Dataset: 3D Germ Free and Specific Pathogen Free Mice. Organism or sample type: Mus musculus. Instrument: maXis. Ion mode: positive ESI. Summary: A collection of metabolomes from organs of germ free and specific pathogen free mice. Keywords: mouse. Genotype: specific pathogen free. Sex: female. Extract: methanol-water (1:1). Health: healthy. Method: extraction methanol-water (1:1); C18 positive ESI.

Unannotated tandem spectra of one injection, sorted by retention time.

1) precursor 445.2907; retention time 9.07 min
80.9581; 7 / 105.0739; 7 / 127.0785; 9 / 131.0982; 8 / 135.0858; 6 / 165.1265; 6 / 175.1462; 6 / 179.0720; 7 / 191.0028; 6 / 195.0347; 7 / 199.0610; 6 / 211.1298; 6 / 213.1216; 6 / 213.1738; 7 / 235.0238; 7 / 237.1067; 7 / 277.1050; 6 / 328.9060; 6 / 333.1650; 43 / 334.1675; 8 / 334.2413; 7 / 383.6728; 6 / 387.3181; 6 / 389.2260; 15 / 401.3027; 9 / 401.3425; 6 / 405.6670; 6 / 445.2880; 100

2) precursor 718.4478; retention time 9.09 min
93.0803; 7 / 161.1359; 7 / 163.1125; 8 / 184.0837; 7 / 185.0774; 7 / 221.1147; 8 / 272.1520; 7 / 293.1355; 8 / 363.2955; 11 / 377.2366; 15 / 377.3033; 11 / 403.2968; 8 / 434.1652; 7 / 477.2804; 8 / 486.2873; 9 / 494.2128; 7 / 523.2454; 8 / 540.6115; 7 / 544.3000; 7 / 576.5427; 9 / 585.4018; 8 / 598.4328; 7 / 655.3541; 8 / 658.4228; 15 / 659.4355; 12 / 662.8049; 7 / 715.4449; 9 / 718.4484; 100

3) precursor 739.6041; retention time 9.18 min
91.0625; 13 / 145.0733; 13 / 184.0748; 51 / 241.1551; 11 / 253.1417; 13 / 265.1439; 13 / 288.1200; 13 / 293.1320; 13 / 309.1431; 12 / 333.9546; 11 / 334.1653; 14 / 378.2994; 12 / 381.2963; 100 / 382.3054; 38 / 383.3007; 12 / 391.1598; 12 / 417.3003; 12 / 444.2841; 14 / 448.2356; 12 / 525.2341; 12 / 553.3542; 15 / 582.3370; 12 / 598.3330; 17 / 598.4688; 11 / 658.4390; 17 / 736.4445; 17 / 737.4348; 16 / 737.5465; 12

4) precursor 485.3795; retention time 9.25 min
123.0488; 13 / 149.1331; 12 / 151.1180; 10 / 204.9887; 12 / 226.8773; 9 / 239.1469; 9 / 253.0407; 9 / 255.2431; 9 / 261.0365; 8 / 281.1348; 13 / 301.2053; 9 / 301.2605; 12 / 323.1995; 10 / 326.2586; 7 / 353.1377; 11 / 359.3093; 8 / 371.1808; 8 / 384.1408; 8 / 390.2231; 9 / 393.2249; 10 / 393.2683; 10 / 437.3148; 8 / 440.2086; 8 / 445.2990; 8 / 457.1047; 9 / 469.2975; 11 / 483.3667; 10 / 485.3802; 100

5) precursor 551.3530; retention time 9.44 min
127.1033; 8 / 129.0242; 10 / 135.8541; 8 / 139.0747; 6 / 169.0501; 7 / 185.0831; 33 / 186.0940; 12 / 189.0110; 7 / 196.1803; 7 / 208.1340; 7 / 211.1011; 8 / 234.1472; 7 / 237.1590; 7 / 251.0880; 23 / 281.1613; 9 / 324.2866; 7 / 328.0993; 7 / 335.1782; 7 / 379.2108; 19 / 385.1728; 7 / 425.2195; 7 / 439.2286; 17 / 441.2350; 7 / 442.2377; 9 / 491.3334; 14 / 532.9754; 7 / 549.3352; 7 / 551.3527; 100

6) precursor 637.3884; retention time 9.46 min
93.0823; 11 / 157.1266; 10 / 165.1013; 13 / 170.0493; 10 / 189.1013; 10 / 193.1298; 12 / 197.8684; 12 / 209.0876; 17 / 211.0985; 100 / 217.1893; 10 / 221.2271; 11 / 233.0917; 10 / 234.1504; 10 / 251.0874; 17 / 252.0953; 18 / 252.1467; 12 / 272.1193; 18 / 301.2191; 10 / 343.1791; 10 / 371.1540; 12 / 380.2430; 11 / 381.2282; 12 / 400.2608; 11 / 463.2238; 13 / 526.2737; 10 / 577.3757; 13 / 635.3765; 30 / 637.3885; 62

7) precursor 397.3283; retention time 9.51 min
99.0485; 13 / 107.0904; 16 / 117.9713; 15 / 119.9615; 8 / 149.0650; 11 / 153.0544; 11 / 174.9992; 12 / 184.0834; 14 / 187.0076; 10 / 190.9314; 6 / 199.1537; 12 / 200.2014; 13 / 214.9917; 9 / 218.0365; 17 / 247.2245; 12 / 251.1688; 9 / 269.1595; 12 / 277.1789; 12 / 313.2950; 13 / 334.2269; 10 / 357.1418; 14 / 362.1593; 13 / 377.3487; 11 / 379.3012; 15 / 381.3714; 13 / 395.3559; 13 / 395.8066; 7 / 397.3253; 100

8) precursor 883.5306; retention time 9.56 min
109.0701; 12 / 138.8499; 11 / 142.0583; 12 / 184.0771; 10 / 185.0775; 12 / 239.1469; 10 / 289.0624; 12 / 309.2413; 13 / 316.1695; 12 / 341.3123; 21 / 411.2963; 11 / 415.1800; 11 / 421.2652; 14 / 478.3104; 13 / 502.3999; 10 / 503.3316; 11 / 530.3128; 11 / 551.3484; 22 / 558.4305; 12 / 597.3566; 15 / 679.4965; 24 / 682.4886; 10 / 697.5150; 12 / 732.3330; 11 / 745.4905; 11 / 849.3912; 11 / 880.5742; 16 / 883.5330; 100

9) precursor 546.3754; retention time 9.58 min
91.0644; 7 / 109.0700; 10 / 129.0739; 7 / 155.0751; 7 / 156.0693; 7 / 162.0581; 8 / 165.0603; 8 / 165.0988; 7 / 166.0578; 8 / 167.0721; 7 / 183.0707; 12 / 185.0826; 19 / 186.0847; 7 / 263.0893; 7 / 273.1201; 8 / 343.2378; 7 / 385.1542; 7 / 432.2322; 19 / 434.2534; 35 / 435.2568; 17 / 437.2092; 18 / 489.3126; 13 / 543.4229; 21 / 543.4822; 7 / 544.3589; 18 / 544.4191; 11 / 544.4651; 7 / 546.3754; 100

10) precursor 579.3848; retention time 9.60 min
87.0564; 18 / 98.9913; 15 / 168.9986; 12 / 184.0740; 17 / 203.1261; 13 / 223.1060; 13 / 234.1079; 16 / 282.2805; 13 / 329.1555; 14 / 339.1955; 14 / 353.1179; 13 / 355.1280; 15 / 381.4458; 18 / 382.3665; 16 / 397.2363; 15 / 406.2646; 15 / 421.2518; 15 / 437.3358; 13 / 448.2867; 16 / 465.2429; 15 / 467.2609; 34 / 518.4053; 17 / 519.3983; 13 / 574.0352; 15 / 576.3922; 26 / 576.4477; 17 / 577.3728; 46 / 579.3841; 100

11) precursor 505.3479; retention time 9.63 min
95.0894; 13 / 122.0083; 11 / 123.0864; 16 / 123.1217; 11 / 162.9124; 10 / 168.0802; 12 / 184.0678; 13 / 184.8858; 12 / 201.0945; 13 / 261.1461; 11 / 279.0804; 14 / 281.0953; 14 / 300.3061; 12 / 304.1384; 11 / 305.2036; 11 / 353.1981; 15 / 361.2709; 10 / 367.3228; 12 / 391.2091; 22 / 393.2420; 13 / 395.2306; 10 / 458.3005; 11 / 487.3264; 10 / 502.3428; 12 / 503.2775; 40 / 503.3112; 21 / 503.3258; 11 / 505.3452; 100

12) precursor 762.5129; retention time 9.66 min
116.0882; 15 / 120.0317; 15 / 123.1233; 18 / 129.0585; 16 / 133.1093; 27 / 136.1652; 15 / 184.0758; 100 / 184.1000; 15 / 185.0817; 25 / 199.0311; 15 / 201.1651; 16 / 235.2139; 21 / 336.1851; 20 / 341.3102; 29 / 349.2237; 16 / 351.2325; 14 / 367.2821; 14 / 369.8963; 15 / 395.3181; 39 / 456.2481; 15 / 519.9693; 16 / 601.4881; 38 / 621.4899; 18 / 622.4958; 23 / 623.5035; 18 / 760.4968; 38 / 760.5444; 17 / 760.8145; 17

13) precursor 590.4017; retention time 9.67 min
190.9075; 11 / 208.0143; 11 / 217.0406; 10 / 229.0719; 11 / 251.1226; 12 / 259.1842; 13 / 260.8542; 12 / 284.8071; 13 / 287.0323; 12 / 311.2848; 12 / 321.1666; 12 / 327.3304; 12 / 389.3451; 15 / 423.3333; 15 / 424.1886; 11 / 426.8498; 11 / 450.9981; 12 / 476.2879; 11 / 478.2771; 35 / 479.2681; 29 / 479.2777; 12 / 480.2701; 15 / 487.3225; 10 / 520.1550; 12 / 535.3348; 11 / 565.3965; 11 / 588.4590; 15 / 590.4023; 100

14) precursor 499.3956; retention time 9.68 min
87.0529; 15 / 109.1078; 10 / 184.0730; 13 / 190.0488; 12 / 196.1337; 9 / 197.1566; 10 / 209.1195; 16 / 217.0845; 11 / 218.0374; 11 / 256.1434; 12 / 275.0958; 10 / 320.1095; 13 / 334.0865; 12 / 339.2841; 10 / 341.3634; 10 / 344.2217; 15 / 356.7189; 11 / 361.1968; 10 / 365.1517; 9 / 371.1666; 10 / 381.2759; 17 / 425.4136; 9 / 455.3440; 9 / 456.3626; 10 / 482.2281; 12 / 485.2491; 10 / 497.0776; 9 / 499.3962; 100

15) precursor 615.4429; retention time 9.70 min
87.0509; 10 / 93.0786; 12 / 104.0174; 13 / 121.0704; 12 / 131.0349; 12 / 177.1123; 10 / 197.1146; 11 / 203.1462; 10 / 228.1399; 13 / 239.1688; 10 / 247.0846; 11 / 280.1530; 15 / 285.1424; 11 / 297.1487; 15 / 318.0355; 10 / 333.1930; 22 / 339.1849; 13 / 347.2831; 12 / 410.2817; 10 / 424.2209; 12 / 465.2934; 15 / 476.2701; 15 / 499.6909; 12 / 553.3930; 12 / 603.1337; 11 / 612.4449; 12 / 613.9315; 10 / 615.4423; 100

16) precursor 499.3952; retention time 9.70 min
97.0688; 6 / 121.0682; 6 / 177.0858; 5 / 178.0288; 7 / 244.0382; 6 / 257.2642; 5 / 271.0224; 8 / 282.0760; 6 / 288.2288; 5 / 297.0939; 7 / 325.1721; 6 / 352.3319; 7 / 359.1593; 6 / 361.2822; 6 / 373.2332; 6 / 399.2309; 8 / 413.0202; 7 / 423.3206; 6 / 426.2541; 5 / 441.1734; 6 / 453.2632; 7 / 456.3791; 6 / 459.2202; 5 / 474.3892; 8 / 491.2001; 7 / 495.8768; 5 / 496.8423; 7 / 499.3945; 100

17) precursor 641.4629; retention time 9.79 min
81.9357; 11 / 115.0855; 11 / 161.1256; 14 / 190.1604; 11 / 216.1398; 23 / 232.1362; 12 / 234.1500; 27 / 235.1420; 20 / 244.1326; 23 / 250.1424; 18 / 253.1435; 14 / 260.1279; 13 / 262.1454; 47 / 263.1505; 17 / 278.1439; 21 / 280.1539; 100 / 281.1559; 22 / 298.1649; 51 / 340.1732; 15 / 389.1970; 13 / 477.3156; 89 / 478.3207; 33 / 479.3146; 13 / 532.2830; 13 / 534.3052; 11 / 584.3877; 15 / 586.4078; 52 / 639.4334; 29

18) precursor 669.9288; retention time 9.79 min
87.0533; 33 / 117.0994; 24 / 132.1077; 33 / 144.0671; 21 / 187.1300; 20 / 193.1213; 20 / 203.1313; 63 / 205.1650; 19 / 229.1440; 22 / 254.1421; 21 / 261.1675; 21 / 280.1548; 49 / 291.1409; 18 / 319.1132; 20 / 323.2349; 19 / 327.1277; 19 / 333.2211; 21 / 336.1442; 31 / 366.1994; 19 / 400.2722; 22 / 417.2364; 33 / 477.4103; 19 / 568.4277; 30 / 593.4028; 35 / 666.4595; 22 / 667.3934; 25 / 667.4484; 43 / 669.9310; 100

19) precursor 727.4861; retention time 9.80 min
101.0745; 11 / 142.0865; 10 / 184.0750; 35 / 203.1853; 11 / 229.1251; 10 / 273.1956; 10 / 278.1826; 15 / 288.1706; 14 / 288.1975; 10 / 306.1647; 20 / 316.2070; 10 / 324.2184; 11 / 361.2139; 31 / 362.2162; 17 / 366.1876; 14 / 388.2493; 13 / 477.3162; 10 / 478.3220; 10 / 503.3220; 10 / 558.3555; 13 / 560.3892; 19 / 621.3945; 10 / 668.4355; 10 / 685.4323; 100 / 686.4363; 55 / 687.4438; 14 / 725.4706; 14 / 727.4832; 46

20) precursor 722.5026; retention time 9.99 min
141.0983; 2 / 175.1469; 2 / 184.0784; 4 / 236.1565; 2 / 245.2071; 2 / 295.1577; 2 / 317.1250; 2 / 361.3249; 2 / 378.2268; 2 / 379.2204; 3 / 403.7768; 2 / 413.2612; 2 / 491.3428; 3 / 492.3462; 2 / 495.2631; 5 / 496.2729; 4 / 551.3261; 10 / 552.3311; 4 / 553.3474; 2 / 583.1446; 2 / 607.3899; 12 / 608.2900; 2 / 608.4023; 3 / 663.4529; 14 / 664.4599; 3 / 665.5214; 2 / 685.4359; 100 / 686.4355; 11

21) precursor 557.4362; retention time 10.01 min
79.9528; 18 / 87.0490; 13 / 110.0417; 12 / 166.1425; 14 / 167.0816; 25 / 180.1166; 16 / 184.9000; 15 / 193.0526; 12 / 194.1921; 14 / 200.0921; 12 / 234.1140; 14 / 237.1103; 23 / 239.0579; 21 / 263.2347; 14 / 327.2001; 12 / 355.3453; 13 / 371.2155; 13 / 383.2961; 13 / 386.2271; 16 / 472.7923; 15 / 498.3553; 30 / 498.4025; 12 / 500.3649; 25 / 515.3954; 11 / 538.4510; 11 / 553.8507; 12 / 555.4270; 23 / 557.4387; 100

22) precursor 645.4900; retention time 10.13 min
119.9595; 9 / 133.0996; 10 / 157.0867; 11 / 157.1340; 12 / 158.9682; 10 / 179.1015; 8 / 196.1330; 9 / 214.1126; 11 / 255.0875; 9 / 274.1824; 9 / 286.2506; 10 / 297.9608; 10 / 325.2719; 10 / 359.1887; 11 / 366.1921; 9 / 392.2715; 9 / 409.2789; 10 / 412.1190; 10 / 420.1927; 10 / 464.7095; 10 / 481.2740; 9 / 503.7864; 11 / 511.3639; 9 / 597.4244; 11 / 626.4597; 9 / 642.5048; 9 / 643.3037; 10 / 645.4907; 100

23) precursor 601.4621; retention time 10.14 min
138.0149; 4 / 151.0764; 4 / 175.1360; 4 / 201.0462; 5 / 211.1387; 4 / 235.2038; 4 / 238.0751; 5 / 240.8559; 5 / 246.1507; 5 / 269.1629; 4 / 304.1585; 5 / 314.9792; 5 / 317.0889; 5 / 321.2867; 4 / 324.2651; 6 / 339.0596; 4 / 347.2045; 6 / 364.1749; 5 / 389.2535; 4 / 399.2431; 6 / 415.2522; 7 / 421.3462; 5 / 472.2905; 4 / 515.3271; 4 / 555.2825; 4 / 579.5295; 4 / 598.2748; 4 / 601.4606; 100

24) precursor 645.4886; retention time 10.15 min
117.1030; 12 / 119.0859; 13 / 133.0927; 14 / 142.9504; 12 / 157.1240; 11 / 177.1198; 12 / 211.0578; 15 / 216.9461; 13 / 223.0965; 13 / 281.1308; 10 / 301.1499; 9 / 303.1228; 10 / 304.9668; 10 / 325.2717; 14 / 343.2194; 9 / 352.1819; 11 / 373.2170; 13 / 395.2652; 17 / 458.9764; 12 / 468.7418; 19 / 475.2197; 9 / 481.3014; 13 / 483.2571; 14 / 594.1685; 10 / 623.4083; 22 / 631.4647; 11 / 642.5575; 11 / 645.4880; 100

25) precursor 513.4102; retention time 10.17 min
123.1238; 4 / 166.1527; 3 / 172.8603; 4 / 204.1359; 3 / 219.1771; 5 / 234.1261; 3 / 236.2264; 3 / 240.1501; 3 / 256.2660; 8 / 280.8583; 3 / 283.2660; 4 / 287.8470; 3 / 337.8129; 3 / 349.1224; 4 / 354.9855; 4 / 379.8130; 3 / 389.2538; 4 / 399.1441; 4 / 400.8293; 3 / 405.3395; 4 / 408.7846; 3 / 424.8149; 4 / 463.0057; 5 / 468.3678; 3 / 499.5524; 4 / 510.2813; 3 / 511.3506; 3 / 513.4103; 100

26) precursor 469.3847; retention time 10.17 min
109.1033; 8 / 149.1356; 8 / 164.1653; 6 / 199.0754; 6 / 215.1290; 5 / 217.2157; 6 / 221.1710; 6 / 257.1362; 9 / 284.8097; 6 / 288.1642; 8 / 312.9788; 7 / 337.1519; 8 / 342.1047; 5 / 344.0820; 6 / 374.9281; 7 / 383.7280; 8 / 402.2637; 7 / 425.3099; 7 / 426.8199; 7 / 430.0457; 6 / 432.5267; 8 / 434.2068; 11 / 445.9663; 6 / 451.3642; 12 / 453.7069; 5 / 465.3955; 8 / 467.3497; 7 / 469.3836; 100

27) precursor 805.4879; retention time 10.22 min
102.1084; 18 / 131.0940; 14 / 140.1812; 15 / 171.0982; 16 / 184.0719; 50 / 223.1473; 16 / 267.2068; 15 / 268.1352; 16 / 308.7592; 15 / 415.1753; 100 / 415.2464; 15 / 416.1816; 45 / 471.2350; 75 / 472.2426; 37 / 505.1977; 15 / 527.1089; 15 / 527.2999; 70 / 528.3087; 30 / 529.3027; 17 / 563.2260; 75 / 564.2288; 31 / 581.2460; 18 / 619.2913; 51 / 637.3030; 19 / 675.3488; 26 / 731.4118; 22 / 732.4075; 17 / 787.4611; 17

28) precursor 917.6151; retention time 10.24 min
259.1677; 10 / 328.2404; 7 / 415.1748; 61 / 416.1772; 14 / 471.2379; 61 / 472.2400; 17 / 473.2450; 7 / 527.2988; 100 / 528.3034; 27 / 529.3087; 12 / 563.2310; 15 / 564.2242; 7 / 581.2354; 37 / 582.2415; 14 / 583.3645; 18 / 584.3566; 7 / 619.2849; 24 / 620.3063; 10 / 637.3055; 29 / 638.3000; 7 / 675.3533; 8 / 677.3596; 9 / 693.3586; 25 / 694.3660; 9 / 731.4149; 12 / 732.4147; 11 / 733.4150; 7 / 749.4312; 15

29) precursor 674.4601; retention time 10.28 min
87.0564; 17 / 117.1011; 18 / 123.0511; 17 / 175.1310; 16 / 194.1562; 16 / 202.1274; 16 / 216.9230; 17 / 239.0887; 23 / 284.1473; 16 / 294.1320; 48 / 295.1344; 16 / 305.1166; 17 / 312.1532; 16 / 316.8452; 16 / 322.2142; 17 / 335.2140; 57 / 336.2330; 20 / 338.7235; 16 / 391.2785; 47 / 393.2844; 16 / 398.2791; 20 / 419.2402; 18 / 421.2552; 75 / 422.2494; 18 / 447.3446; 16 / 477.3048; 23 / 672.4310; 18 / 674.4591; 100

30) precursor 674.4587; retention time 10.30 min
83.0948; 14 / 85.0392; 14 / 95.0600; 15 / 123.1170; 13 / 138.0708; 14 / 173.1581; 14 / 208.1425; 13 / 215.1637; 13 / 223.1046; 17 / 293.1724; 28 / 293.2441; 13 / 294.1750; 26 / 306.2037; 14 / 307.1470; 12 / 314.2633; 13 / 325.1962; 13 / 335.2151; 15 / 335.2598; 13 / 391.2775; 24 / 392.2790; 24 / 409.2383; 14 / 421.2548; 35 / 422.2849; 14 / 437.1812; 13 / 549.3864; 14 / 562.3358; 13 / 601.5170; 14 / 674.4572; 100

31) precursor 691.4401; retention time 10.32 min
121.1074; 8 / 233.0772; 10 / 244.1372; 8 / 251.0928; 29 / 269.1028; 11 / 295.1436; 8 / 305.2116; 11 / 308.1493; 15 / 352.1808; 12 / 404.2077; 10 / 445.2151; 8 / 445.2445; 8 / 489.2275; 9 / 517.3350; 9 / 519.2990; 16 / 521.3174; 12 / 570.6161; 8 / 576.3476; 9 / 580.3349; 9 / 628.4636; 9 / 629.4425; 9 / 631.4131; 11 / 632.4511; 9 / 633.4262; 9 / 687.4413; 10 / 688.4716; 100 / 689.4781; 71 / 691.4399; 62

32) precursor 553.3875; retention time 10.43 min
95.0293; 15 / 164.1477; 11 / 196.8690; 10 / 207.2121; 16 / 225.0788; 10 / 237.1687; 13 / 249.0978; 13 / 264.2681; 10 / 295.2752; 19 / 299.3080; 11 / 311.2901; 15 / 327.1970; 14 / 336.3354; 12 / 346.9868; 11 / 370.2094; 10 / 371.2466; 11 / 385.2449; 10 / 387.2921; 11 / 389.3030; 19 / 415.2897; 13 / 494.0106; 11 / 503.3146; 14 / 518.4241; 13 / 538.3826; 11 / 550.6343; 37 / 551.3534; 12 / 551.6266; 43 / 553.3908; 100

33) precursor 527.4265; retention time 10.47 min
91.0645; 12 / 105.0802; 9 / 133.0401; 7 / 159.1187; 10 / 164.0150; 11 / 169.0838; 9 / 184.8937; 8 / 185.8978; 8 / 195.1072; 7 / 240.1224; 8 / 247.1217; 9 / 253.1514; 7 / 306.3084; 9 / 329.1842; 8 / 362.1636; 8 / 383.3426; 8 / 385.2755; 9 / 389.2498; 6 / 450.3596; 6 / 471.7380; 7 / 473.4218; 8 / 487.4090; 7 / 507.4167; 7 / 508.2223; 6 / 524.5969; 7 / 525.4282; 6 / 525.4760; 7 / 527.4249; 100

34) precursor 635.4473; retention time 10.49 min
96.9297; 11 / 184.0730; 12 / 246.1447; 9 / 253.1358; 12 / 255.2370; 11 / 273.1994; 9 / 295.1575; 12 / 297.0319; 9 / 297.0662; 12 / 311.1250; 13 / 326.0901; 14 / 335.3624; 11 / 342.9253; 11 / 369.0013; 10 / 402.1483; 11 / 409.2104; 10 / 409.8103; 10 / 411.1919; 15 / 496.3412; 10 / 506.3467; 10 / 511.5802; 11 / 521.3124; 29 / 522.3162; 13 / 523.3229; 23 / 524.3259; 13 / 593.0020; 10 / 633.4374; 55 / 635.4481; 100

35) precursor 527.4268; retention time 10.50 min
98.9261; 5 / 98.9914; 6 / 139.1194; 6 / 143.0908; 6 / 151.1035; 5 / 187.1440; 7 / 205.0145; 6 / 235.2438; 7 / 249.1415; 6 / 311.2863; 6 / 342.7707; 6 / 344.7720; 6 / 350.1410; 5 / 355.2704; 5 / 357.2252; 7 / 367.3269; 6 / 381.3333; 6 / 382.3355; 6 / 384.3008; 6 / 386.1853; 6 / 386.2575; 9 / 387.3073; 6 / 393.2528; 5 / 465.2886; 7 / 502.5250; 6 / 509.2260; 6 / 524.8250; 6 / 527.4249; 100

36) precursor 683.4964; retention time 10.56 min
176.9214; 12 / 201.0630; 12 / 232.1409; 12 / 253.1828; 15 / 258.1602; 12 / 303.2370; 11 / 306.1342; 11 / 322.1637; 11 / 345.2182; 13 / 350.1925; 14 / 353.2233; 12 / 369.1879; 13 / 383.1476; 12 / 384.1795; 13 / 399.1834; 12 / 402.0122; 12 / 403.3297; 12 / 409.1620; 12 / 431.2310; 14 / 467.7953; 11 / 519.3626; 100 / 520.3641; 26 / 521.3754; 20 / 544.2177; 12 / 609.3906; 15 / 626.4344; 12 / 680.4771; 14 / 683.4993; 21

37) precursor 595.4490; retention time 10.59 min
89.0699; 16 / 177.1405; 16 / 181.9560; 20 / 247.0209; 15 / 255.0994; 16 / 264.1138; 16 / 266.1671; 11 / 306.0257; 12 / 307.1813; 13 / 310.3156; 32 / 313.3225; 16 / 321.2395; 12 / 324.2500; 14 / 327.3368; 34 / 332.1798; 12 / 338.3434; 18 / 342.2360; 12 / 356.3827; 16 / 369.4201; 16 / 373.2967; 15 / 424.0387; 11 / 429.3809; 14 / 463.2480; 13 / 519.0554; 13 / 532.2033; 12 / 540.0324; 15 / 581.9376; 13 / 595.4506; 100

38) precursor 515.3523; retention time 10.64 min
107.9706; 14 / 115.0814; 23 / 151.1034; 18 / 153.1308; 14 / 187.9823; 15 / 203.1827; 13 / 243.1257; 11 / 256.2620; 13 / 283.2687; 12 / 326.8082; 12 / 327.0059; 11 / 349.1855; 11 / 354.8432; 14 / 365.2305; 12 / 373.1827; 16 / 399.7997; 15 / 407.2427; 13 / 408.7886; 12 / 414.2405; 16 / 437.0323; 11 / 437.8388; 13 / 445.8026; 12 / 469.3217; 12 / 469.4268; 12 / 470.3129; 21 / 513.4086; 28 / 513.5106; 11 / 515.3536; 100

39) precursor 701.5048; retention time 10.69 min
87.0564; 14 / 99.0548; 8 / 116.9978; 7 / 184.0947; 14 / 190.9053; 7 / 221.0766; 8 / 242.9245; 7 / 250.1152; 8 / 251.1284; 8 / 267.0933; 8 / 287.2002; 8 / 298.9364; 8 / 300.7814; 9 / 323.1462; 7 / 341.2012; 7 / 360.1995; 9 / 373.2291; 7 / 375.1895; 8 / 393.2726; 8 / 419.3176; 8 / 422.2390; 9 / 459.3212; 11 / 545.4019; 8 / 589.3802; 10 / 590.3912; 7 / 624.4819; 9 / 699.9467; 8 / 701.5048; 100

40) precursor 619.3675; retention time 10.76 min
139.0797; 13 / 153.0720; 13 / 176.0688; 14 / 209.0761; 16 / 241.2946; 18 / 253.1075; 14 / 264.9082; 19 / 268.1924; 15 / 278.1037; 14 / 285.9787; 17 / 292.9590; 15 / 297.9715; 16 / 313.0425; 18 / 335.2097; 14 / 385.1939; 16 / 393.2293; 14 / 400.2533; 18 / 492.5693; 14 / 494.5760; 17 / 505.3678; 13 / 573.3612; 25 / 582.3862; 16 / 588.8659; 14 / 616.4012; 14 / 616.5779; 25 / 617.3916; 15 / 617.4308; 20 / 619.3660; 100

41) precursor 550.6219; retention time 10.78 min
132.9964; 17 / 142.9434; 36 / 147.0262; 13 / 164.0123; 12 / 177.0959; 12 / 184.8935; 20 / 223.0935; 11 / 236.1742; 12 / 238.7472; 10 / 268.2635; 10 / 279.1350; 14 / 282.2756; 9 / 295.2765; 16 / 296.2645; 11 / 304.0371; 8 / 321.1903; 12 / 331.1560; 10 / 337.1114; 16 / 353.1635; 11 / 371.2035; 13 / 376.2028; 11 / 384.0353; 15 / 387.1815; 12 / 502.3860; 11 / 541.7117; 8 / 547.3210; 13 / 547.4551; 11 / 550.6268; 100

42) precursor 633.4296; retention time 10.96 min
99.0841; 12 / 159.1234; 10 / 162.9169; 13 / 215.7472; 10 / 232.1438; 14 / 240.8988; 10 / 267.0341; 9 / 268.3187; 10 / 317.1063; 10 / 335.1177; 12 / 392.2001; 11 / 397.2394; 13 / 408.0286; 10 / 439.1492; 10 / 464.5161; 11 / 466.5490; 11 / 503.4422; 13 / 517.8522; 10 / 521.3081; 50 / 525.3430; 17 / 564.4622; 12 / 577.3615; 10 / 616.8487; 10 / 628.8044; 10 / 631.3342; 10 / 631.3972; 19 / 631.4638; 14 / 633.4269; 100

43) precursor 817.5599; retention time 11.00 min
87.0505; 21 / 101.0744; 19 / 115.1216; 19 / 117.0951; 22 / 197.1444; 24 / 200.1140; 19 / 203.1316; 20 / 205.0936; 22 / 249.1219; 18 / 265.1014; 22 / 281.1208; 21 / 281.8412; 21 / 283.2880; 22 / 323.1125; 21 / 331.2423; 19 / 385.2745; 23 / 484.2268; 19 / 704.5092; 18 / 733.4720; 23 / 737.0295; 22 / 754.5746; 21 / 756.3285; 26 / 814.3940; 23 / 814.5334; 24 / 814.5444; 33 / 815.0198; 78 / 815.5350; 74 / 817.5565; 100

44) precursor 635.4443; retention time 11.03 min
96.0973; 5 / 113.0999; 6 / 115.0829; 5 / 121.0651; 5 / 154.0710; 5 / 216.9186; 5 / 221.2258; 6 / 226.9658; 5 / 229.7624; 5 / 242.1056; 6 / 269.2496; 5 / 285.1671; 6 / 329.2076; 5 / 387.1796; 5 / 411.1931; 14 / 442.3524; 6 / 448.2502; 5 / 521.3024; 8 / 523.3203; 23 / 523.3972; 5 / 524.3191; 9 / 525.3408; 7 / 632.4055; 8 / 633.3226; 7 / 633.3550; 9 / 633.4289; 48 / 633.5264; 5 / 635.4428; 100

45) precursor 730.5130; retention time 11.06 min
133.1104; 13 / 145.0941; 14 / 157.1254; 39 / 158.1364; 16 / 177.1230; 18 / 184.0781; 37 / 190.8976; 14 / 203.0710; 16 / 206.1389; 29 / 215.1598; 13 / 273.2108; 15 / 285.2342; 14 / 291.8590; 17 / 312.0457; 17 / 367.2179; 13 / 373.9835; 16 / 409.2203; 19 / 467.8231; 15 / 560.3924; 16 / 561.3575; 13 / 646.1873; 16 / 672.4832; 16 / 686.4390; 17 / 686.5568; 14 / 723.1854; 15 / 727.4741; 31 / 728.5028; 19 / 730.5194; 100

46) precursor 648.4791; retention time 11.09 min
87.0525; 22 / 116.9954; 18 / 135.1067; 19 / 138.0895; 17 / 190.1275; 46 / 218.1275; 17 / 226.1231; 26 / 229.1402; 19 / 240.1328; 26 / 276.1243; 18 / 282.3123; 20 / 283.3084; 17 / 286.1431; 64 / 291.1205; 21 / 295.3038; 17 / 348.2830; 19 / 361.1236; 16 / 378.2264; 100 / 379.2336; 18 / 406.2194; 45 / 435.2839; 17 / 491.3543; 21 / 538.3763; 19 / 587.5453; 28 / 611.1500; 17 / 645.5226; 25 / 646.4204; 39 / 648.4813; 29

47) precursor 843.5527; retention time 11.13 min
87.0512; 29 / 117.1020; 17 / 145.0898; 11 / 159.1394; 11 / 171.1028; 12 / 200.1195; 30 / 206.1424; 12 / 226.1855; 17 / 229.1401; 40 / 230.1459; 14 / 235.1667; 13 / 235.8867; 12 / 258.1645; 11 / 261.1728; 21 / 267.1702; 13 / 276.0479; 12 / 287.1923; 16 / 288.6899; 14 / 434.9639; 11 / 446.8008; 11 / 470.5329; 12 / 535.3494; 13 / 540.3422; 11 / 545.3673; 12 / 589.4791; 12 / 740.5953; 13 / 841.5706; 18 / 843.5471; 100

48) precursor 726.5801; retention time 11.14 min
87.0538; 12 / 134.1125; 10 / 172.1105; 9 / 209.0982; 9 / 241.9332; 12 / 250.2558; 14 / 255.1122; 9 / 262.2530; 100 / 280.2599; 20 / 320.8194; 10 / 336.1516; 13 / 392.2665; 10 / 499.1201; 9 / 516.5031; 9 / 529.5135; 11 / 530.5202; 10 / 546.5220; 23 / 547.5209; 17 / 553.7132; 13 / 554.4077; 11 / 593.1210; 10 / 616.3494; 9 / 666.5117; 10 / 667.5743; 9 / 685.4373; 34 / 708.5834; 11 / 723.4861; 15 / 723.5460; 9

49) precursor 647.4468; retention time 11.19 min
125.0656; 14 / 147.0456; 11 / 193.0477; 27 / 195.0627; 12 / 211.0634; 18 / 229.0731; 24 / 240.1438; 11 / 245.1216; 16 / 255.0208; 14 / 266.9013; 11 / 275.0817; 11 / 286.1411; 27 / 287.1425; 19 / 304.1502; 17 / 322.1605; 17 / 350.1617; 19 / 378.2261; 12 / 378.2532; 11 / 423.1953; 14 / 434.2771; 14 / 475.3015; 16 / 490.3443; 21 / 537.3382; 18 / 587.4423; 18 / 588.4243; 21 / 645.5206; 15 / 645.5645; 15 / 647.4426; 100

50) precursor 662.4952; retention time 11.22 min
117.0968; 16 / 118.0991; 13 / 121.0725; 19 / 123.1217; 12 / 147.9874; 12 / 157.1243; 13 / 184.8912; 15 / 214.0228; 14 / 223.2038; 18 / 242.2991; 15 / 247.9758; 17 / 275.1184; 14 / 286.2039; 13 / 315.1527; 14 / 368.9977; 12 / 381.1511; 12 / 418.1828; 12 / 419.3109; 12 / 431.2920; 13 / 436.9870; 13 / 448.3087; 13 / 505.2740; 16 / 550.3687; 37 / 551.4958; 14 / 615.5132; 12 / 659.4683; 12 / 660.5203; 13 / 662.4962; 100

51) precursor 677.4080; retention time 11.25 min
82.9537; 10 / 97.1079; 12 / 107.9728; 11 / 109.0702; 17 / 115.0836; 12 / 129.0718; 16 / 135.0100; 21 / 185.0966; 12 / 205.0829; 12 / 206.1432; 14 / 231.1067; 17 / 281.1485; 17 / 311.1461; 13 / 371.1927; 19 / 407.0465; 12 / 408.9940; 14 / 447.0588; 14 / 449.1923; 13 / 465.1730; 12 / 481.3153; 14 / 489.4303; 13 / 551.3417; 14 / 573.3785; 12 / 615.5920; 11 / 674.5693; 12 / 675.4420; 30 / 675.5197; 29 / 677.4106; 100
